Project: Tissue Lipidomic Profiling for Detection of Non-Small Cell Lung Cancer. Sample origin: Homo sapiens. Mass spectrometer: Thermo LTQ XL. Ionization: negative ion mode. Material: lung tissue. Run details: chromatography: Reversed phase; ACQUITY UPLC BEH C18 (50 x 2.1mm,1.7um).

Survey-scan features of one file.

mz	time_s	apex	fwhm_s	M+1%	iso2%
105.0177	37	1.6e5	12	-	-
517.0840	39	5.5e5	10	-	-
193.0859	39	4.8e5	10	-	-
465.0258	39	4.7e5	8	-	-
239.1279	39	4.3e5	10	-	-
166.0496	39	3.9e5	10	-	-
464.2758	39	3.9e5	8	-	-
483.1824	39	3.5e5	8	-	-
112.9799	39	3.0e5	25	-	-
475.0546	39	2.9e5	8	-	-
223.0274	39	2.9e5	14	-	-
145.0967	39	2.0e5	23	-	-
117.0541	39	1.9e5	14	-	-
173.1170	39	1.4e5	8	-	-
194.0810	41	3.9e5	10	-	-
208.0968	41	3.4e5	8	-	-
509.2358	41	2.9e5	8	-	-
333.1347	41	2.7e5	8	-	-
266.0752	41	2.0e5	17	-	-
267.1231	41	1.6e5	8	-	-
367.1044	41	1.6e5	12	-	-
183.1014	41	1.3e5	15	-	-
612.9563	43	5.2e5	8	-	-
297.1522	43	5.2e5	10	-	-
293.1753	43	4.1e5	8	-	-
505.2563	43	3.7e5	8	-	-
140.0103	43	3.0e5	60	-	-
225.1850	43	1.7e5	10	-	-
195.1377	43	1.6e5	10	-	-
413.1029	43	1.4e5	10	-	-
297.0465	43	1.1e5	23	-	-
168.0418	45	4.9e5	31	-	-
290.0364	45	3.8e5	15	-	-
228.0633	45	3.7e5	37	-	-
259.0217	45	3.0e5	46	-	-
425.0799	45	2.8e5	50	-	-
687.2762	45	2.0e5	8	-	-
643.2887	45	1.9e5	15	-	-
256.1910	45	8.9e4	12	-	-
397.2256	47	5.6e5	10	17	-
481.2561	47	3.8e5	10	-	-
295.2271	47	3.3e5	27	-	-
311.2223	47	3.0e5	10	-	-
544.2660	47	3.0e5	17	-	-
520.2668	47	2.8e5	10	-	-
596.2614	47	2.1e5	14	44	-
227.2007	47	1.8e5	8	-	-
317.2117	47	1.5e5	12	-	-
645.3038	47	1.5e5	14	-	-
293.2117	47	9.4e4	17	-	-
512.2979	49	3.4e5	14	-	-
271.2273	49	3.1e5	10	20	-
253.2165	49	2.6e5	12	-	-
506.3323	49	2.3e5	12	-	-
575.2587	49	1.6e5	6	-	-
570.2830	49	1.4e5	10	-	-
241.1801	49	1.2e5	12	-	-
612.3298	49	1.2e5	8	-	-
202.0517	49	1.0e5	8	-	-
225.0118	49	7.2e4	8	-	-
319.2272	51	5.0e5	12	21	-
580.9503	51	4.2e5	8	-	-
132.8663	51	3.8e5	14	-	-
279.2322	51	3.7e5	12	22	-
249.1489	51	3.0e5	12	-	-
468.3319	51	2.7e5	8	-	-
486.3426	51	2.6e5	8	36	-
386.2363	51	2.0e5	12	-	-
303.2322	51	1.9e5	12	-	-
546.2830	51	1.8e5	12	-	-
313.2379	51	1.7e5	25	-	-
373.0442	51	1.1e5	21	-	-
267.1960	51	1.1e5	10	-	-
378.2854	51	8.8e4	14	-	-
337.2382	51	8.0e4	12	-	-
116.0337	51	5.7e4	12	-	-
533.2876	54	3.5e5	12	21	-
433.2349	54	3.4e5	10	-	-
297.2426	54	3.2e5	12	-	-
626.9558	54	3.0e5	8	-	-
234.1491	54	3.0e5	6	-	-
403.1384	54	2.5e5	8	-	-
552.2726	54	2.5e5	8	-	-
584.2380	54	2.4e5	8	-	-
574.3197	54	1.9e5	12	-	-
486.2943	54	1.6e5	6	-	-
614.3451	54	1.4e5	14	-	-
321.2430	54	1.1e5	10	-	-
368.2566	54	1.1e5	8	-	-
349.2042	54	1.0e5	10	-	-
728.9451	54	7.8e4	8	-	-
469.3134	54	7.4e4	14	-	-
481.3525	54	5.7e4	12	-	-
778.9416	56	5.2e5	6	-	-
477.2454	56	3.5e5	8	-	-
160.8406	56	2.8e5	10	-	-
162.8377	56	2.6e5	8	-	-
401.1412	56	2.6e5	8	-	-
396.2912	56	2.4e5	10	-	-
801.4033	56	2.4e5	8	-	-
496.3039	56	1.5e5	12	-	-
243.1957	56	1.1e5	25	-	-
284.2225	56	9.6e4	12	-	-
560.2385	56	9.1e4	8	-	-
515.1337	56	7.8e4	10	-	-
122.0343	56	7.3e4	35	-	-
495.2727	56	6.3e4	14	-	-
367.2634	56	5.7e4	23	-	-
421.2259	56	5.1e4	12	-	-
134.8634	58	3.1e5	59	-	-
269.2116	58	2.5e5	17	31	-
554.2867	58	2.3e5	16	34	-
707.3926	58	2.2e5	8	-	-
559.3030	58	2.0e5	10	-	-
577.2748	58	1.5e5	8	-	-
676.9524	58	1.4e5	6	-	-
611.1436	58	1.3e5	46	-	-
512.3183	58	8.9e4	12	-	-
492.3530	60	3.0e5	8	-	-
170.8319	60	2.6e5	14	-	-
347.1709	60	2.0e5	6	-	-
188.0916	60	2.0e5	10	-	-
168.8349	60	1.9e5	14	-	-
400.3423	60	1.5e5	10	-	-
172.8289	60	1.4e5	14	-	-
489.2591	60	1.2e5	10	-	-
398.3269	60	9.4e4	10	-	-
174.8277	60	5.8e4	8	-	-
570.3612	60	4.5e4	23	-	-
144.1014	62	3.6e5	12	-	-
616.3186	62	3.4e5	10	-	-
425.2569	62	3.0e5	8	-	-
618.3152	62	1.4e5	8	-	-
327.2535	62	1.0e5	21	-	-
544.3067	62	8.3e4	12	-	-
384.2762	62	7.6e4	19	-	-
424.3424	62	7.3e4	14	-	-
123.0072	62	7.2e4	27	-	-
141.0192	62	6.4e4	29	-	-
145.0855	62	5.9e4	35	-	-
372.2208	62	5.4e4	21	-	-
1035.6622	64	5.2e5	8	-	-
608.3174	64	5.0e5	10	35	-
585.3037	64	4.9e5	13	52	-
391.2246	64	4.5e5	8	16	-
299.2585	64	3.7e5	12	21	-
488.3583	64	3.5e5	10	-	-
664.3239	64	2.7e5	8	-	-
518.3688	64	2.5e5	8	-	-
460.2827	64	2.1e5	10	-	-
654.3095	64	1.9e5	8	-	-
496.3633	64	1.9e5	12	-	-
469.2828	64	1.8e5	10	-	-
624.2906	64	1.8e5	8	-	-
535.3029	64	1.7e5	12	-	-
409.2354	64	1.5e5	21	-	-
447.0632	64	1.3e5	15	-	-
348.3012	64	1.2e5	8	-	-
403.2708	64	1.1e5	8	-	-
423.2511	64	9.1e4	8	-	-
669.4660	64	9.1e4	21	-	-
464.2768	64	7.8e4	13	-	-
196.9831	64	7.0e4	37	-	-
225.0065	64	5.8e4	8	-	-
459.3262	64	4.5e4	15	-	-
556.3024	66	3.4e5	13	-	-
417.2403	66	2.9e5	8	27	-
557.3079	66	2.1e5	10	-	-
307.2636	66	1.5e5	8	-	-
608.3557	66	1.5e5	15	-	-
365.2688	66	1.1e5	12	-	-
583.3236	66	1.0e5	10	-	-
514.3739	66	9.6e4	8	-	-
144.0188	66	9.5e4	21	-	-
638.3674	66	9.2e4	10	-	-
130.9821	66	8.1e4	27	-	-
635.3420	66	7.8e4	10	-	-
133.0391	66	7.4e4	23	-	-
114.9871	66	5.8e4	13	-	-
701.4258	68	4.2e5	8	-	-
947.6091	68	3.7e5	8	-	-
497.2873	68	3.5e5	13	-	-
520.2649	68	2.5e5	13	-	-
973.6252	68	2.2e5	10	49	-
506.3233	68	1.7e5	15	-	-
257.2115	68	1.2e5	19	-	-
325.2740	68	9.0e4	8	-	-
480.2723	68	7.2e4	10	-	-
634.3324	68	6.8e4	8	-	-
483.3684	68	6.7e4	13	-	-
139.0133	68	6.1e4	25	-	-
762.4177	68	3.7e4	12	-	-
506.2875	70	5.6e5	8	23	-
592.3610	70	2.6e5	10	-	-
493.0684	70	2.2e5	10	-	-
634.3715	70	1.1e5	8	-	-
598.3334	70	1.0e5	10	-	-
188.0201	70	5.6e4	29	-	-
135.0185	70	4.7e4	23	-	-
150.0546	70	4.4e4	17	-	-
792.9409	72	4.8e5	8	-	-
746.9354	72	2.3e5	8	-	-
610.3711	72	1.0e5	12	-	-
224.0203	72	8.6e4	42	-	-
713.3518	72	7.9e4	8	-	-
151.9974	72	7.5e4	42	-	-
173.9932	72	6.6e4	27	-	-
169.9983	72	5.5e4	21	-	-
208.0252	72	5.4e4	29	-	-
507.3680	72	5.1e4	17	-	-
409.2718	74	4.7e5	8	-	-
504.3085	74	2.8e5	12	28	-
667.3073	74	2.6e5	10	34	-
407.2558	74	2.1e5	10	26	-
546.2806	74	1.9e5	17	-	-
417.2870	74	1.6e5	10	-	-
1199.6462	74	1.5e5	6	-	-
149.8308	74	1.1e5	8	-	-
180.8582	74	8.0e4	14	-	-
115.0385	74	6.3e4	19	-	-
127.9973	74	5.4e4	23	-	-
243.0146	74	4.7e4	14	-	-
132.8663	76	5.4e5	45	-	-
134.8931	76	2.6e5	14	-	-
504.2701	76	2.5e5	10	-	-
401.2451	76	1.7e5	8	-	-
505.2765	76	1.5e5	10	-	-
550.3501	76	1.5e5	10	-	-
416.2831	76	1.5e5	8	-	-
1124.6264	76	1.5e5	8	-	-
297.0465	76	1.0e5	21	-	-
151.0135	76	1.0e5	174	-	-
148.0137	76	9.9e4	33	-	-
466.3289	76	9.8e4	10	-	-
136.8902	76	8.5e4	13	-	-
441.2828	76	7.0e4	37	-	-
944.9265	78	2.1e5	8	-	-
625.3349	78	1.6e5	8	-	-
694.4287	78	1.4e5	10	-	-
550.3141	78	1.1e5	17	-	-
622.3345	78	6.6e4	17	-	-
249.9773	78	6.4e4	17	-	-
142.0395	78	6.2e4	37	-	-
143.0699	81	6.5e4	43	-	-
650.3664	81	5.5e4	10	-	-
231.0148	81	5.2e4	14	-	-
177.0040	81	5.1e4	21	-	-
309.2793	83	2.2e5	10	-	-
496.3746	83	1.1e5	10	-	-
109.0391	83	5.5e4	37	-	-
239.0588	85	3.2e5	8	-	-
529.3732	85	2.5e5	20	37	-
223.0275	85	1.9e5	10	-	-
313.0779	85	1.4e5	10	-	-
613.3343	87	2.8e5	12	-	-
508.3033	87	2.0e5	24	-	-
549.2821	87	1.4e5	10	-	-
409.2612	87	1.4e5	10	-	-
183.0299	87	1.1e5	80	-	-
106.0031	87	9.4e4	137	-	-
1091.7242	89	4.7e5	6	64	-
612.3874	89	3.8e5	12	-	-
488.3136	89	3.4e5	22	-	-
636.3486	89	3.2e5	10	-	-
187.9406	89	2.8e5	38	-	-
191.0185	89	2.7e5	32	-	-
642.3601	89	2.7e5	10	-	-
375.2535	89	1.9e5	8	-	-
537.3189	89	1.8e5	19	-	-
459.2927	89	1.7e5	14	-	-
352.1947	89	1.7e5	14	-	-
174.0396	89	1.6e5	16	-	-
600.3647	89	1.3e5	12	-	-
479.2792	89	1.2e5	14	-	-
210.0047	89	8.1e4	188	-	-
321.2098	91	5.4e5	14	-	-
323.2585	91	4.9e5	18	21	-
437.3264	91	4.6e5	14	31	-
139.0054	91	4.5e5	10	-	-
351.2534	91	4.1e5	10	-	-
294.1782	91	3.9e5	18	-	-
147.0283	91	3.7e5	18	-	-
392.3164	91	3.6e5	10	-	-
384.2569	91	3.5e5	18	-	-
181.0704	91	3.4e5	18	-	-
356.2258	91	3.3e5	14	-	-
407.2562	91	3.2e5	12	-	-
594.3761	91	2.8e5	12	-	-
309.1735	91	2.8e5	16	-	-
129.0177	91	2.5e5	18	-	-
353.1994	91	2.5e5	16	-	-
492.3089	91	2.3e5	16	-	-
800.4712	91	2.2e5	18	-	-
562.3505	91	2.1e5	30	-	-
421.1047	91	2.0e5	12	-	-
391.2246	91	2.0e5	16	-	-
372.2571	91	1.9e5	14	-	-
266.1506	91	1.7e5	24	-	-
239.0157	91	1.7e5	16	-	-
405.3005	91	1.7e5	14	-	-
159.0298	91	1.5e5	38	-	-
201.0041	91	1.4e5	38	-	-
213.0036	91	1.4e5	35	-	-
414.2682	91	1.4e5	12	-	-
309.2429	91	1.3e5	16	-	-
122.0232	91	1.2e5	86	-	-
163.0238	91	1.2e5	36	-	-
404.2831	91	1.2e5	14	-	-
505.3314	91	1.0e5	20	-	-
171.1013	91	8.9e4	27	-	-
311.1681	93	5.1e5	16	24	-
414.3007	93	4.5e5	8	31	-
115.9191	93	4.5e5	22	-	-
236.1045	93	4.3e5	18	-	-
465.2975	93	4.1e5	12	-	-
412.3058	93	3.8e5	8	-	-
535.3991	93	3.6e5	12	32	-
494.3247	93	3.4e5	26	43	-
105.0177	93	3.2e5	12	-	-
367.2635	93	2.9e5	16	-	-
136.0137	93	2.6e5	38	-	-
507.2717	93	2.4e5	16	42	-
154.9971	93	2.2e5	16	-	-
417.3007	93	2.1e5	12	-	-
173.0079	93	1.9e5	16	-	-
435.3110	93	1.9e5	12	-	-
164.9928	93	1.9e5	36	-	-
165.0393	93	1.8e5	30	-	-
412.2859	93	1.7e5	14	-	-
746.4599	93	1.7e5	10	-	-
117.0177	93	1.7e5	18	-	-
830.5154	93	1.6e5	14	-	-
461.3262	93	1.4e5	14	-	-
443.3513	93	1.3e5	10	-	-
119.0235	93	1.3e5	209	-	-
479.3366	93	1.3e5	20	-	-
352.2847	93	1.3e5	12	-	-
155.0084	93	1.3e5	22	-	-
510.3202	93	1.2e5	16	-	-
397.2257	93	1.2e5	16	-	-
474.2850	93	1.2e5	22	-	-
175.0240	93	1.1e5	14	-	-
215.0914	93	1.0e5	26	-	-
431.3163	93	1.0e5	16	-	-
139.0133	93	1.0e5	26	-	-
166.0133	93	1.0e5	24	-	-
321.2428	93	9.9e4	10	-	-
121.9980	93	9.4e4	46	-	-
425.2569	93	8.9e4	12	-	-
215.0199	93	8.8e4	24	-	-
180.0303	93	8.6e4	49	-	-
283.2271	93	8.5e4	12	-	-
186.1123	93	6.1e4	32	-	-
370.2944	95	5.5e5	10	27	-
158.9741	95	5.4e5	20	-	-
465.3582	95	5.2e5	18	40	-
519.4053	95	4.8e5	16	43	-
772.4756	95	4.6e5	10	46	-
457.3162	95	4.2e5	10	-	-
395.3160	95	4.1e5	10	-	-
434.2933	95	3.9e5	10	-	-
437.2671	95	3.7e5	16	30	-
439.3417	95	3.5e5	16	-	-
295.2269	95	3.5e5	16	-	-
539.3336	95	3.4e5	12	-	-
453.3576	95	3.3e5	12	-	-
471.2755	95	3.1e5	10	-	-
382.2414	95	2.4e5	12	-	-
463.2844	95	2.2e5	16	-	-
636.3875	95	2.2e5	14	-	-
136.8615	95	2.2e5	14	-	-
509.3832	95	2.1e5	16	-	-
401.2449	95	2.1e5	10	-	-
493.3893	95	2.0e5	12	-	-
590.3811	95	1.9e5	10	-	-
860.4919	95	1.8e5	14	-	-
343.2848	95	1.8e5	6	-	-
440.3455	95	1.7e5	12	-	-
842.4806	95	1.7e5	20	-	-
473.3077	95	1.7e5	20	-	-
116.9269	95	1.7e5	22	-	-
533.3831	95	1.6e5	14	-	-
449.3262	95	1.5e5	20	-	-
393.3003	95	1.5e5	12	-	-
511.3988	95	1.5e5	18	-	-
312.2539	95	1.4e5	8	-	-
120.3285	95	1.4e5	8	-	-
665.4016	95	1.4e5	12	-	-
328.2302	95	1.4e5	14	-	-
367.2843	95	1.3e5	12	-	-
443.3008	95	1.3e5	12	-	-
530.3239	95	1.2e5	22	-	-
158.0346	95	1.2e5	22	-	-
618.3757	95	1.2e5	14	-	-
100.9320	95	1.2e5	20	-	-
179.0085	95	1.2e5	36	-	-
137.0341	95	1.1e5	28	-	-
160.0138	95	1.1e5	32	-	-
119.0064	95	1.0e5	28	-	-
131.0333	95	9.8e4	22	-	-
